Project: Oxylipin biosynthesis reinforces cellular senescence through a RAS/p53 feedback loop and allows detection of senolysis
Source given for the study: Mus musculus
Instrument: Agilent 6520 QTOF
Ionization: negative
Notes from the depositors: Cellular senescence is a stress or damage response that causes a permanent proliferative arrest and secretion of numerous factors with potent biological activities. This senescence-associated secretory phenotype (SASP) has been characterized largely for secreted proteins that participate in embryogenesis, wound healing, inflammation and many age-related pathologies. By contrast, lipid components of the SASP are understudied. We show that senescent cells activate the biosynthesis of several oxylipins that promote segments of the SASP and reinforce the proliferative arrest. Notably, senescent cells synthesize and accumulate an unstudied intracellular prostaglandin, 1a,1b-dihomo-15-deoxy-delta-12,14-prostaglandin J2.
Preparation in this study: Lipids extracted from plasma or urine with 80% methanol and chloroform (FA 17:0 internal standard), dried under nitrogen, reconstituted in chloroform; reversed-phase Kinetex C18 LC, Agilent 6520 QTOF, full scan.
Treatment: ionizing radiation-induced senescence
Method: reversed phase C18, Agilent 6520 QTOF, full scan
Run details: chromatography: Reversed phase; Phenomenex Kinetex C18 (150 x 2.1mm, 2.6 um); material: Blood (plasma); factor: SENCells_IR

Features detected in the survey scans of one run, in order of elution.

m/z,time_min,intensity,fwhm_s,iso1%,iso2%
432.139,27.07,1.0e3,6,-,-
967.635,27.07,9.6e2,7,-,-
864.607,27.07,8.8e2,9,-,-
768.864,27.09,1.2e3,85,-,-
194.989,27.09,9.1e2,15,-,-
184.176,27.09,8.2e2,12,-,-
183.065,27.09,8.0e2,11,-,-
425.318,27.10,1.3e3,6,-,-
167.140,27.10,1.2e3,10,-,-
257.168,27.12,2.3e3,9,-,-
898.580,27.12,1.9e3,57,-,-
845.669,27.12,1.7e3,26,-,-
794.527,27.12,1.4e3,14,-,-
514.892,27.12,1.4e3,21,-,-
679.545,27.12,1.0e3,11,-,-
273.135,27.12,9.7e2,9,-,-
698.500,27.12,8.2e2,13,-,-
793.543,27.14,2.0e3,14,-,-
459.329,27.14,1.9e3,36,-,-
185.082,27.14,1.5e3,12,-,-
341.237,27.14,1.3e3,12,-,-
173.080,27.14,1.2e3,11,-,-
157.049,27.14,1.1e3,23,-,-
357.227,27.14,1.0e3,9,-,-
298.280,27.14,9.3e2,21,-,-
449.316,27.15,1.5e3,8,-,-
395.327,27.15,1.2e3,6,-,-
89.025,27.15,1.1e3,8,-,-
691.569,27.15,8.2e2,9,-,-
321.172,27.17,1.6e3,9,-,-
789.612,27.17,1.4e3,8,-,-
810.539,27.17,1.3e3,16,-,-
753.505,27.17,1.2e3,12,-,-
929.579,27.17,1.1e3,20,-,-
387.320,27.17,1.1e3,8,-,-
668.138,27.17,9.0e2,10,-,-
848.540,27.17,8.1e2,8,-,-
495.414,27.19,1.3e3,9,-,-
143.104,27.19,1.0e3,20,-,-
118.058,27.19,9.6e2,21,-,-
739.570,27.19,8.6e2,6,-,-
507.429,27.20,1.3e3,10,-,-
225.181,27.20,1.1e3,19,-,-
123.046,27.20,8.8e2,24,-,-
809.606,27.20,8.2e2,10,-,-
777.434,27.22,1.6e3,11,-,-
838.570,27.22,1.6e3,13,-,-
830.537,27.22,1.4e3,17,-,-
498.912,27.22,1.2e3,8,-,-
831.523,27.22,1.2e3,9,-,-
363.942,27.22,1.0e3,7,-,-
1069.724,27.22,9.6e2,7,-,-
411.318,27.24,2.1e3,7,-,-
736.520,27.24,1.2e3,9,-,-
693.566,27.24,9.8e2,9,-,-
719.542,27.24,8.1e2,7,-,-
575.471,27.24,8.0e2,10,-,-
211.139,27.26,1.5e3,8,-,-
304.234,27.26,1.1e3,15,-,-
552.493,27.26,1.1e3,46,-,-
453.340,27.26,1.0e3,7,-,-
739.355,27.27,1.9e3,21,-,-
509.415,27.27,1.6e3,9,-,-
225.126,27.27,8.6e2,9,-,-
157.085,27.29,2.0e3,30,-,-
522.484,27.31,1.5e3,36,-,-
181.085,27.31,1.1e3,18,-,-
721.574,27.31,8.3e2,11,-,-
694.328,27.32,1.8e3,30,-,-
241.146,27.32,1.8e3,12,-,-
949.615,27.32,1.2e3,11,-,-
764.545,27.32,9.9e2,8,-,-
452.094,27.32,9.7e2,25,-,-
1025.711,27.32,8.7e2,7,-,-
951.678,27.32,8.2e2,7,-,-
844.564,27.32,8.0e2,8,-,-
945.573,27.34,1.2e3,29,-,-
271.154,27.34,8.6e2,10,-,-
793.564,27.36,2.1e3,42,-,-
411.327,27.36,1.8e3,39,-,-
111.078,27.36,1.5e3,64,-,-
153.056,27.36,1.2e3,7,-,-
794.553,27.36,1.0e3,39,-,-
167.141,27.36,8.8e2,10,-,-
644.571,27.36,7.7e2,12,-,-
840.583,27.37,1.9e3,7,-,-
832.496,27.37,1.6e3,39,-,-
795.551,27.37,1.2e3,9,-,-
848.550,27.37,1.0e3,17,-,-
155.104,27.39,2.0e3,22,-,-
183.066,27.39,1.1e3,10,-,-
236.110,27.39,9.6e2,9,-,-
463.394,27.39,8.5e2,14,-,-
674.530,27.41,1.5e3,39,-,-
151.075,27.41,1.3e3,64,-,-
605.499,27.41,9.6e2,14,-,-
131.035,27.41,8.3e2,27,-,-
378.918,27.42,2.0e3,46,-,-
843.578,27.42,1.6e3,11,-,-
837.576,27.42,1.5e3,15,-,-
724.529,27.42,1.5e3,33,-,-
441.313,27.42,1.4e3,22,-,-
908.556,27.42,1.3e3,12,-,-
795.591,27.42,1.1e3,9,-,-
948.590,27.42,1.1e3,12,-,-
786.513,27.42,1.1e3,11,-,-
763.586,27.42,1.1e3,6,-,-
565.456,27.42,8.8e2,8,-,-
770.864,27.42,8.2e2,10,-,-
931.591,27.44,2.2e3,34,60,-
221.155,27.44,1.8e3,60,-,-
149.010,27.44,1.7e3,20,-,-
298.280,27.44,1.2e3,25,-,-
165.126,27.44,1.1e3,41,-,-
825.632,27.44,9.8e2,9,-,-
740.544,27.44,9.1e2,17,-,-
591.491,27.44,8.9e2,6,-,-
1122.009,27.44,8.3e2,11,-,-
655.425,27.46,2.0e3,21,50,-
157.051,27.46,1.4e3,8,-,-
167.072,27.46,1.2e3,8,-,-
718.529,27.46,9.5e2,9,-,-
147.069,27.46,8.5e2,33,-,-
637.468,27.47,2.1e3,12,-,-
495.396,27.47,1.5e3,12,-,-
321.175,27.47,1.5e3,17,-,-
693.562,27.47,1.4e3,16,-,-
779.574,27.47,1.4e3,16,-,-
355.219,27.47,1.3e3,11,-,-
1063.176,27.47,1.3e3,12,-,-
425.314,27.47,1.2e3,12,-,-
1023.732,27.47,8.3e2,9,-,-
211.135,27.49,1.7e3,13,-,-
593.497,27.49,1.5e3,7,-,-
509.423,27.49,1.3e3,14,-,-
841.967,27.49,1.2e3,298,-,-
605.506,27.49,1.0e3,9,-,-
93.033,27.49,8.5e2,17,-,-
701.556,27.51,1.7e3,45,-,-
133.052,27.51,1.6e3,153,-,-
174.967,27.51,1.2e3,15,-,-
173.046,27.51,1.0e3,7,-,-
173.077,27.51,1.0e3,8,-,-
185.077,27.51,9.3e2,8,-,-
851.483,27.52,2.2e3,24,-,-
737.546,27.52,1.9e3,30,-,-
684.289,27.52,1.7e3,12,-,-
858.606,27.52,1.6e3,18,-,-
836.551,27.52,1.5e3,13,-,-
607.498,27.52,1.4e3,15,-,-
371.211,27.52,1.3e3,9,-,-
830.537,27.52,1.1e3,12,-,-
969.637,27.52,1.1e3,8,-,-
951.689,27.52,9.6e2,8,-,-
269.240,27.52,7.6e2,10,-,-
195.133,27.54,1.5e3,10,-,-
183.067,27.54,9.2e2,18,-,-
763.572,27.54,8.6e2,12,-,-
527.405,27.54,7.9e2,10,-,-
190.944,27.56,1.5e3,48,-,-
179.139,27.56,1.1e3,23,-,-
556.001,27.56,9.8e2,346,-,-
899.574,27.58,1.6e3,30,-,-
869.569,27.58,1.6e3,12,-,-
520.913,27.58,1.5e3,8,-,-
846.676,27.58,1.3e3,15,-,-
225.116,27.58,1.2e3,9,-,-
705.592,27.58,1.1e3,8,-,-
719.571,27.58,7.9e2,8,-,-
522.484,27.59,2.2e3,12,-,-
677.573,27.59,1.1e3,13,-,-
89.027,27.59,1.0e3,15,-,-
423.348,27.59,1.0e3,12,-,-
295.228,27.59,8.6e2,9,-,-
327.234,27.61,1.5e3,32,-,-
165.092,27.61,1.1e3,7,-,-
773.024,27.61,1.0e3,9,-,-
1122.004,27.61,7.8e2,9,-,-
213.145,27.63,2.2e3,11,-,-
165.041,27.63,1.9e3,45,-,-
293.175,27.63,1.9e3,33,-,-
789.610,27.63,1.8e3,23,-,-
593.504,27.63,1.5e3,9,-,-
967.652,27.63,1.1e3,21,-,-
736.531,27.63,9.7e2,5,-,-
798.537,27.63,9.7e2,15,-,-
1007.720,27.63,9.4e2,10,-,-
860.545,27.63,8.8e2,9,-,-
151.110,27.64,1.2e3,47,-,-
523.440,27.64,1.2e3,8,-,-
525.405,27.64,1.0e3,10,-,-
425.336,27.64,9.7e2,9,-,-
123.045,27.64,9.7e2,8,-,-
709.582,27.64,9.6e2,9,-,-
804.588,27.64,9.1e2,11,-,-
713.604,27.64,8.8e2,10,-,-
441.322,27.64,8.4e2,8,-,-
157.084,27.66,1.8e3,11,-,-
83.014,27.66,1.7e3,33,-,-
718.539,27.66,1.1e3,11,-,-
